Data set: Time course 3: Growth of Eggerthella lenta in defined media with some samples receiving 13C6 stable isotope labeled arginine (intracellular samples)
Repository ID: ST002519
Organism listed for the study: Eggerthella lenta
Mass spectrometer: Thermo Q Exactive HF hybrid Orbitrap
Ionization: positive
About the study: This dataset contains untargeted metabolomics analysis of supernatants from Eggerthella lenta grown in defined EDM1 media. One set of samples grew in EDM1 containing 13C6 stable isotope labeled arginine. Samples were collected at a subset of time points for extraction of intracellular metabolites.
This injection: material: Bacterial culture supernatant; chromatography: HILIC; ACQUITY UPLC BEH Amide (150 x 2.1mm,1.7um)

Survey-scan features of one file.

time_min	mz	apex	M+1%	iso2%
6.31	197.1681	8.5e4	-	-
6.33	95.0492	2.4e5	-	-
6.34	214.1361	4.9e4	-	-
6.35	214.0289	1.9e5	-	-
6.35	223.0542	8.6e4	-	-
6.36	146.1177	2.0e5	-	-
6.36	196.1517	5.8e4	-	-
6.37	105.0448	1.7e5	16	-
6.37	197.1678	1.1e5	-	-
6.37	246.1237	5.4e4	-	-
6.38	97.9688	5.2e5	-	-
6.38	198.1768	2.4e5	-	-
6.38	106.0863	1.8e5	-	-
6.38	95.0491	1.8e5	-	-
6.38	214.0472	6.4e4	-	-
6.38	89.0597	6.2e4	-	-
6.38	218.0911	5.5e4	-	-
6.38	159.0265	4.6e4	-	-
6.39	214.0672	2.3e5	-	-
6.41	72.0808	4.8e5	-	-
6.41	214.1442	2.3e5	-	-
6.42	164.1282	3.2e5	-	-
6.42	158.0191	5.1e4	-	-
6.44	88.0757	3.7e5	6	-
6.44	70.0652	3.4e5	-	-
6.44	214.1494	2.4e5	-	-
6.44	268.1040	6.6e4	-	-
6.44	200.0745	4.8e4	-	-
6.44	214.2040	4.3e4	-	-
6.46	115.0866	4.3e5	-	-
6.46	196.1804	1.8e5	-	-
6.46	152.0567	1.6e5	-	-
6.46	214.0569	9.5e4	-	-
6.46	119.0896	8.2e4	-	-
6.46	196.1518	5.2e4	-	-
6.47	101.1073	2.5e5	-	-
6.47	214.1224	9.7e4	-	-
6.47	241.2279	5.2e4	-	-
6.48	97.9688	3.6e5	-	-
6.48	73.0761	3.4e5	-	-
6.48	90.0550	3.3e5	-	-
6.48	60.0558	3.1e5	-	-
6.48	145.1336	9.9e4	-	-
6.48	117.1387	8.0e4	-	-
6.48	184.1811	6.2e4	-	-
6.48	142.0975	6.2e4	-	-
6.48	64.0159	5.2e4	-	-
6.49	72.0809	6.5e5	-	-
6.49	114.0914	3.3e5	9	-
6.49	128.1183	3.1e5	-	-
6.49	60.0446	2.9e5	-	-
6.49	214.1087	2.6e5	-	-
6.49	198.1768	2.6e5	-	-
6.49	85.0761	1.6e5	-	-
6.49	231.1028	6.2e4	-	-
6.49	196.1870	4.5e4	-	-
6.49	144.1132	4.3e4	-	-
6.50	216.0742	6.1e4	-	-
6.50	196.1522	6.0e4	-	-
6.50	78.0422	4.9e4	-	-
6.51	100.1121	3.4e5	9	-
6.51	198.1961	6.5e4	-	-
6.51	214.2109	4.8e4	-	-
6.52	150.1126	4.3e5	9	-
6.52	90.0550	3.4e5	-	-
6.52	190.1074	2.5e5	-	-
6.52	95.0492	1.9e5	-	-
6.52	150.0584	1.0e5	-	-
6.52	126.1026	9.8e4	-	-
6.52	74.1081	8.8e4	-	-
6.52	154.1339	5.1e4	-	-
6.53	92.0369	2.7e5	-	-
6.53	145.1701	1.7e5	-	-
6.53	88.0951	1.6e5	-	-
6.53	127.0866	9.8e4	-	-
6.53	214.0602	9.8e4	-	-
6.53	196.2211	6.5e4	-	-
6.53	87.0939	6.1e4	-	-
6.53	156.1497	4.5e4	-	-
6.53	213.9746	4.5e4	-	-
6.54	214.1121	1.8e5	-	-
6.54	214.0507	6.2e4	-	-
6.55	207.0583	7.9e4	-	-
6.56	196.1658	4.9e5	-	-
6.56	74.1020	4.5e4	-	-
6.57	77.0388	6.6e5	-	-
6.57	73.0761	3.5e5	-	-
6.57	102.1278	2.2e5	-	-
6.57	231.1109	1.1e5	-	-
6.57	184.9333	7.4e4	-	-
6.57	233.1219	6.7e4	-	-
6.57	60.0576	6.2e4	-	-
6.57	182.1652	5.4e4	-	-
6.57	170.1175	4.1e4	-	-
6.58	196.1202	1.1e5	-	-
6.58	140.0820	1.0e5	-	-
6.58	190.1182	6.6e4	-	-
6.61	196.1175	6.1e4	-	-
6.62	72.0809	4.8e5	-	-
6.62	214.0305	2.5e5	-	-
